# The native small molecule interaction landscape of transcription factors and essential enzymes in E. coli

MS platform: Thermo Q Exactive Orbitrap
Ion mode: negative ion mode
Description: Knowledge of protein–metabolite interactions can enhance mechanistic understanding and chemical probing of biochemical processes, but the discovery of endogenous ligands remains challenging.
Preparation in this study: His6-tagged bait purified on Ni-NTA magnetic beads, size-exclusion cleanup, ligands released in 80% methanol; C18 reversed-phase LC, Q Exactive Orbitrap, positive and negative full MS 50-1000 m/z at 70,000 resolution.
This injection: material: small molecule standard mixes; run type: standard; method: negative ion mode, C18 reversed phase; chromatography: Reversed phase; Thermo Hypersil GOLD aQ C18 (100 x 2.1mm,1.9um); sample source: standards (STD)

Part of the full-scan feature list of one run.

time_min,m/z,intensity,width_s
3.34,243.123,4.8e4,28
3.34,394.844,4.7e4,104
3.34,552.778,3.7e4,73
3.34,350.869,3.4e4,15
3.34,494.823,2.6e4,21
3.36,311.974,9.0e4,14
3.36,299.056,6.8e4,7
3.36,229.050,4.8e4,35
3.36,281.121,3.5e4,8
3.36,554.792,3.2e4,42
3.36,367.882,2.9e4,25
3.36,211.039,2.4e4,21
3.36,480.862,2.3e4,8
3.38,422.839,9.4e4,98
3.38,424.836,7.8e4,80
3.38,452.831,7.7e4,101
3.38,183.044,7.7e4,45
3.38,258.085,5.5e4,13
3.38,243.029,4.8e4,38
3.38,249.153,4.8e4,10
3.38,218.986,4.2e4,12
3.38,246.908,3.3e4,140
3.39,192.970,9.0e4,86
3.39,227.128,5.3e4,34
3.39,163.059,4.5e4,36
3.39,240.043,3.7e4,22
3.39,208.928,3.6e4,138
3.39,447.859,3.2e4,13
3.39,280.932,2.5e4,17
3.41,481.114,9.2e4,6
3.41,340.884,9.2e4,95
3.41,338.886,7.4e4,114
3.41,524.801,3.9e4,56
3.41,240.037,3.4e4,59
3.41,386.870,3.2e4,66
3.41,256.236,3.0e4,37
3.41,439.851,3.0e4,19
3.41,482.805,3.0e4,14
3.41,524.782,2.5e4,14
3.41,157.086,2.5e4,30
3.43,407.077,1.1e5,8
3.43,297.077,8.9e4,5
3.43,426.848,5.6e4,120
3.43,330.055,4.5e4,47
3.43,359.207,3.6e4,32
3.43,389.182,3.4e4,9
3.43,343.175,3.3e4,11
3.43,250.928,2.9e4,16
3.43,301.166,2.6e4,24
3.43,266.932,2.2e4,14
3.43,371.207,2.2e4,6
3.43,198.939,2.1e4,12
3.45,293.139,8.2e4,14
3.46,356.860,3.3e4,121
3.46,461.837,3.0e4,32
3.46,271.155,3.0e4,23
3.46,393.901,2.6e4,33
3.46,339.919,2.5e4,5
3.46,431.880,2.3e4,6
3.46,450.869,2.3e4,11
3.48,242.058,6.1e4,4
3.48,331.046,3.2e4,7
3.48,251.128,2.3e4,16
3.50,438.816,3.5e4,57
3.50,412.870,2.8e4,17
3.50,260.922,2.3e4,18
3.50,225.059,2.3e4,5
3.51,241.144,8.5e4,20
3.51,324.907,3.7e4,72
3.51,326.885,3.5e4,64
3.51,447.223,3.4e4,20
3.51,150.953,2.9e4,36
3.53,353.179,3.7e4,6
3.53,398.870,2.5e4,11
3.55,208.945,3.4e4,68
3.57,430.878,8.6e4,86
3.57,522.819,6.2e4,83
3.57,204.987,6.1e4,77
3.57,294.934,6.0e4,76
3.57,187.133,5.8e4,9
3.57,373.186,4.7e4,45
3.57,213.091,3.8e4,4
3.57,548.836,3.6e4,28
3.57,347.077,3.2e4,7
3.57,477.814,3.2e4,42
3.57,229.144,2.6e4,9
3.58,182.963,9.2e4,82
3.58,186.973,8.7e4,177
3.58,462.851,8.0e4,82
3.58,266.916,7.9e4,100
3.58,538.796,6.6e4,98
3.58,476.866,6.4e4,68
3.58,459.072,6.4e4,6
3.58,357.191,6.2e4,69
3.58,538.816,5.0e4,57
3.58,552.796,4.8e4,54
3.58,424.854,4.8e4,49
3.58,313.165,4.2e4,52
3.58,360.870,4.1e4,54
3.58,355.176,3.6e4,19
